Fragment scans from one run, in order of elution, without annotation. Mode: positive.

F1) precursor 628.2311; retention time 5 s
(223.1150,0.99);(224.9971,0.49);(227.0350,1.00);(239.1610,0.67);(240.1391,0.57);(241.0770,0.49);(242.2671,0.46);(297.1311,0.37);(300.8600,0.38);(301.2791,0.50)

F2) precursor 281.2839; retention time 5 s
(56.9450,0.38);(72.9831,0.42);(81.0220,0.30);(91.0340,0.45);(109.0251,0.22);(148.9390,0.19);(150.0031,0.25);(150.9400,0.28);(265.0100,0.51);(266.9240,1.00)

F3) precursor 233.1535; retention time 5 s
(54.9370,0.32);(56.9640,1.00);(58.9620,0.74);(95.0220,0.54);(149.0331,0.41);(163.1370,0.33);(177.1250,0.32);(191.0601,0.47);(205.0860,0.38);(214.9940,0.58)

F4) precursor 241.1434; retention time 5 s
(56.9280,1.00);(68.9850,0.87);(71.0290,0.41);(73.0000,0.38);(83.0960,0.90);(85.1120,0.45);(95.1230,0.59);(97.0700,0.73);(109.0231,0.43);(222.9470,0.87)

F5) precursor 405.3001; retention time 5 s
(56.8980,0.65);(71.0900,0.98);(148.9680,0.99);(225.8430,0.98);(226.9771,0.86);(228.0841,1.00);(240.9870,0.92);(242.1640,0.58);(297.8550,0.70);(298.2900,0.71)

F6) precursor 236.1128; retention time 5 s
(56.9470,0.48);(57.9930,0.18);(58.8910,0.10);(77.0740,0.09);(95.0001,0.48);(103.9810,0.12);(140.9991,0.51);(179.0421,0.23);(180.1250,0.37);(219.0661,1.00)

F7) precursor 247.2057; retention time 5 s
(56.9670,0.37);(100.0020,0.43);(107.0410,0.37);(121.0930,0.57);(149.0931,0.35);(173.0390,0.39);(177.1091,0.47);(187.1181,0.42);(223.9780,0.72);(229.0851,1.00)

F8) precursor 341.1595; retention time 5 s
(57.0171,0.28);(73.0160,0.41);(74.9910,0.17);(91.0810,0.53);(93.0940,0.19);(99.0240,0.17);(104.9691,0.62);(162.9841,1.00);(220.0541,0.32);(326.9070,0.26)

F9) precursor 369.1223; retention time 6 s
(73.0411,0.68);(91.0100,0.62);(101.0130,0.34);(111.0670,0.50);(129.0611,0.75);(146.9630,0.24);(284.9750,0.44);(286.0060,1.00);(302.0031,0.28);(355.9731,0.53)

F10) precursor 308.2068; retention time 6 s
(56.9880,0.11);(58.9440,0.67);(60.0311,0.11);(100.9981,1.00);(115.1320,0.05);(131.1010,0.05);(153.0091,0.07);(180.9260,0.09);(224.9860,0.06);(265.1200,0.10)

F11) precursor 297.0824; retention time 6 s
(56.9880,0.12);(74.0011,0.16);(90.9960,0.16);(92.9051,0.10);(98.9630,0.18);(226.0320,0.39);(226.9691,0.42);(228.1310,1.00);(230.0091,0.13);(284.0291,0.19)

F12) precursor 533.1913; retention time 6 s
(149.0690,0.37);(167.0120,0.25);(221.1190,0.28);(222.1410,0.29);(224.9920,0.50);(225.8730,0.33);(239.0910,1.00);(240.0040,0.57);(298.9080,0.27);(299.9810,0.36)

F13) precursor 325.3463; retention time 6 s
(57.0171,1.00);(68.9660,0.55);(71.0730,0.51);(80.9920,0.30);(82.9971,0.67);(84.9890,0.59);(123.1450,0.37);(180.9930,0.27);(201.1271,0.19);(307.3421,0.34)

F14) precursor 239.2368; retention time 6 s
(57.0250,0.16);(72.9211,0.33);(89.0840,0.22);(90.9781,0.86);(95.0500,0.12);(105.0320,0.31);(123.0150,0.10);(133.0430,0.14);(149.0091,0.12);(221.1920,1.00)

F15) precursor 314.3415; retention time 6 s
(54.8951,0.42);(56.9580,0.05);(81.0151,0.26);(90.9850,1.00);(92.0011,0.61);(98.9750,0.04);(148.9621,0.41);(149.9810,0.38);(225.1640,0.54);(225.8951,0.05)

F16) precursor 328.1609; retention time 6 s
(98.9751,1.00);(174.9100,0.08);(176.9750,0.05);(186.9381,0.03);(221.0520,0.05);(222.1131,0.15);(224.9691,0.04);(225.9530,0.04);(239.0420,0.05);(240.0711,0.17)

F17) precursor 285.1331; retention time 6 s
(54.9180,0.35);(56.9080,0.52);(70.9861,0.30);(99.0260,0.86);(142.1780,0.39);(143.0901,0.28);(144.0480,0.43);(159.9571,0.38);(268.9760,1.00);(270.9480,0.27)

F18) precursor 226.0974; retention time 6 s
(54.9050,1.00);(57.0150,0.03);(69.0390,0.04);(72.9690,0.20);(83.0640,0.52);(84.9460,0.03);(95.1091,0.03);(121.0870,0.03);(122.9980,0.02);(209.1720,0.04)

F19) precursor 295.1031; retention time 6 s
(56.9810,0.12);(69.0841,0.11);(73.0001,0.12);(90.9960,0.28);(98.9830,0.33);(226.0630,0.36);(226.7641,0.23);(227.1480,0.32);(227.9660,1.00);(230.0430,0.17)

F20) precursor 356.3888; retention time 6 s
(56.9540,0.49);(71.0600,0.19);(73.0230,0.90);(74.0210,0.22);(81.1111,0.12);(91.0061,1.00);(92.0210,0.24);(249.1831,0.15);(284.9051,0.47);(285.9380,0.92)

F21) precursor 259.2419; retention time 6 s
(54.9330,0.61);(69.0321,0.41);(98.9580,0.48);(101.0121,0.67);(111.1171,0.35);(129.0761,0.85);(141.9311,0.36);(158.9830,0.47);(214.8440,1.00);(217.0630,0.37)

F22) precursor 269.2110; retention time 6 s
(54.9641,0.29);(57.0261,0.06);(71.0150,0.02);(81.0610,0.04);(83.0710,0.04);(97.1270,0.02);(99.1141,1.00);(124.9471,0.02)

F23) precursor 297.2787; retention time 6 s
(54.9820,0.24);(57.0030,0.12);(73.0500,0.24);(91.0201,0.24);(225.0680,0.39);(226.1010,0.14);(227.0441,1.00);(229.0590,0.11);(280.9560,0.11);(283.0520,0.11)

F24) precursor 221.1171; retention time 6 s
(72.9790,0.94);(74.0431,0.41);(74.9830,0.04);(75.9890,0.03);(86.9351,0.04);(91.0100,1.00);(91.9881,0.54);(162.1000,0.04);(204.0470,0.61);(208.1201,0.07)

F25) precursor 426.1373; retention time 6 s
(100.9850,0.12);(209.9060,0.04);(210.7621,0.06);(228.9570,1.00);(230.9801,0.04);(271.0431,0.89);(288.8770,0.08);(326.0970,0.04);(337.1431,0.04);(349.0670,0.28)

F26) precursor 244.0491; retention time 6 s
(54.9351,0.82);(73.0010,0.25);(83.0380,1.00);(111.9210,0.11);(130.0040,0.07);(157.8840,0.09);(159.9711,0.42);(215.8641,0.09);(216.2410,0.07);(226.1490,0.12)

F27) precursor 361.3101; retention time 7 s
(94.9421,0.24);(114.9800,0.20);(122.9041,0.23);(128.9951,1.00);(161.0641,0.28);(163.9911,0.21);(185.0111,0.23);(205.1170,0.23);(343.1200,0.31);(361.3150,0.81)

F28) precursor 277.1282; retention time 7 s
(56.9851,0.25);(95.0621,0.14);(156.9900,0.33);(159.1241,0.20);(165.1330,0.15);(171.1570,0.14);(177.1241,0.15);(179.0491,0.17);(221.0061,0.20);(235.1030,1.00)

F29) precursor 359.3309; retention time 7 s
(54.8940,0.09);(72.9680,0.06);(90.9971,0.04);(99.0471,1.00);(100.0701,0.37);(151.1790,0.02);(177.1401,0.04);(226.0491,0.05);(238.1261,0.04);(270.0540,0.15)

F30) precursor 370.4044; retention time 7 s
(91.0691,0.08);(149.0260,0.84);(150.0201,0.37);(167.0680,0.69);(168.0680,0.41);(281.0771,0.12);(282.0551,0.21);(299.1180,0.34);(300.0360,1.00);(328.3060,0.09)

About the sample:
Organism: Homo sapiens
Acquired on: Orbitrap Eclipse
Study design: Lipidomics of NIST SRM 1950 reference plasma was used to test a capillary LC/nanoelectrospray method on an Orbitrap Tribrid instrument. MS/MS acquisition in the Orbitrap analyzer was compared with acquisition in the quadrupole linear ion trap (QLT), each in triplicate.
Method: MS/MS in quadrupole linear ion trap
Material: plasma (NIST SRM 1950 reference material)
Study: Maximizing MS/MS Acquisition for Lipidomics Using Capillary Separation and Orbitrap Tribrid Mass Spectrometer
